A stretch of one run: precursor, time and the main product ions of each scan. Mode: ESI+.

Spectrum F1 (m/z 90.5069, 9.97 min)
1) 82.998 (62%)
2) 87.002 (100%)
3) 88.000 (55%)

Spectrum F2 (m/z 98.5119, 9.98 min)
1) 86.009 (31%)
2) 87.004 (100%)
3) 88.000 (9%)
4) 97.009 (37%)

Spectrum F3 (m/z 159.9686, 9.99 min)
1) 96.971 (15%)
2) 97.972 (12%)
3) 113.959 (15%)
4) 131.974 (52%)
5) 141.955 (27%)
6) 148.990 (15%)
7) 149.983 (28%)
8) 159.968 (100%)

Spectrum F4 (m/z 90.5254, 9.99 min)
1) 87.003 (94%)
2) 87.506 (52%)
3) 88.008 (100%)

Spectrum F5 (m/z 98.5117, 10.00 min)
1) 77.968 (10%)
2) 77.998 (10%)
3) 86.003 (10%)
4) 87.004 (100%)
5) 89.963 (8%)
6) 90.948 (11%)
7) 96.010 (52%)
8) 97.010 (18%)

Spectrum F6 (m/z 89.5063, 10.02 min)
1) 87.004 (100%)

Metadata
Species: Homo sapiens
Acquired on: maXis
Preparation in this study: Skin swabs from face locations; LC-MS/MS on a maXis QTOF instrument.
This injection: material: facial skin swab; time: day 1, 8 hours after first use; treatment: Colgate facial cleanser
Data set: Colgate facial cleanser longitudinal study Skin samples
